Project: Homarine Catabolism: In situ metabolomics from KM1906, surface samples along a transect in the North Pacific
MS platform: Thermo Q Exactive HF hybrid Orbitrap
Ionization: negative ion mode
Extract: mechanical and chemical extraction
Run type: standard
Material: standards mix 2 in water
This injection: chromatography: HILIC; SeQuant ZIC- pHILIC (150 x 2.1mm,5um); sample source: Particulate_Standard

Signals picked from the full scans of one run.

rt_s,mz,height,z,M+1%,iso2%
661,339.200,6.1e4,-,-,-
661,156.951,4.6e4,-,-,-
662,91.021,2.8e5,-,-,-
663,170.996,6.3e4,-,-,-
663,227.202,6.2e4,-,-,-
664,473.282,1.0e5,-,-,-
664,186.025,1.3e5,-,-,-
664,386.036,7.5e4,-,-,-
664,247.082,6.3e4,-,-,-
665,212.132,1.2e5,-,-,-
665,265.080,1.1e5,-,-,-
665,143.071,6.3e4,-,-,-
666,141.000,2.5e5,-,-,-
666,98.024,9.6e4,-,-,-
666,273.884,6.2e4,-,-,-
667,336.327,6.7e4,-,-,-
667,74.024,6.6e4,-,-,-
668,121.051,2.8e5,-,-,-
668,130.040,2.6e5,-,-,-
668,131.035,2.3e5,-,-,-
668,171.067,2.1e5,-,-,-
668,159.067,1.7e5,-,-,-
668,133.051,1.4e5,-,-,-
668,146.072,1.2e5,-,-,-
668,93.008,9.3e4,-,-,-
668,112.998,8.4e4,-,-,-
668,239.140,8.4e4,-,-,-
668,87.008,7.7e4,-,-,-
668,138.066,7.4e4,-,-,-
669,123.055,1.4e5,-,-,-
669,123.901,5.3e4,-,-,-
669,123.923,4.9e4,-,-,-
670,173.045,2.1e5,-,-,-
671,65.997,1.3e5,-,-,-
671,86.024,1.3e5,-,-,-
671,121.040,1.2e5,-,-,-
671,247.082,9.3e4,-,-,-
671,125.035,9.0e4,-,-,-
671,149.046,7.6e4,-,-,-
671,293.177,7.2e4,-,-,-
672,68.013,2.3e5,-,-,-
672,82.029,1.8e5,-,-,-
672,82.040,1.8e5,-,-,-
672,174.962,1.3e5,-,-,-
672,135.035,7.5e4,-,-,-
672,226.097,7.0e4,-,-,-
672,114.019,6.5e4,-,-,-
673,91.029,3.6e5,-,-,-
673,145.051,3.6e5,-,-,-
673,120.056,2.5e5,-,-,-
673,118.040,2.4e5,-,-,-
673,105.045,2.3e5,-,-,-
673,136.051,1.8e5,-,-,-
673,148.051,1.7e5,-,-,-
673,186.078,1.3e5,-,-,-
673,147.067,1.2e5,-,-,-
673,124.051,1.1e5,-,-,-
673,177.078,7.9e4,-,-,-
673,198.955,7.1e4,-,-,-
673,215.083,5.3e4,-,-,-
673,134.071,5.2e4,-,-,-
674,347.060,1.4e5,-,-,-
674,150.959,8.1e4,-,-,-
675,173.082,6.5e4,-,-,-
675,212.236,2.4e5,-,-,-
675,227.057,8.3e4,-,-,-
675,96.008,7.0e4,-,-,-
675,152.035,5.5e4,-,-,-
675,97.040,5.0e4,-,-,-
676,211.912,3.8e5,-,-,-
676,61.018,2.7e5,-,-,-
676,212.241,1.4e5,-,-,-
676,94.931,1.1e5,-,-,-
676,169.521,1.0e5,-,-,-
676,95.028,8.8e4,-,-,-
676,196.903,7.5e4,-,-,-
676,107.049,4.5e4,-,-,-
677,66.009,1.1e5,-,-,-
678,227.202,7.5e4,-,-,-
679,91.021,2.7e5,-,-,-
679,340.050,2.6e5,-,-,-
680,110.035,1.2e5,-,-,-
680,108.019,1.0e5,-,-,-
680,136.936,9.5e4,-,-,-
682,79.956,1.0e5,-,-,-
683,139.025,1.4e5,-,-,-
683,141.055,9.6e4,-,-,-
683,134.046,8.7e4,-,-,-
683,370.869,5.3e4,-,-,-
684,140.018,1.9e5,-,-,-
684,215.083,5.7e4,-,-,-
685,191.982,1.5e5,-,-,-
685,95.984,5.0e4,-,-,-
685,113.060,4.2e4,-,-,-
686,311.989,1.3e5,-,-,-
686,178.002,8.7e4,-,-,-
686,227.202,6.9e4,-,-,-
686,97.065,6.8e4,-,-,-
686,214.934,5.9e4,-,-,-
687,146.024,7.2e4,-,-,-
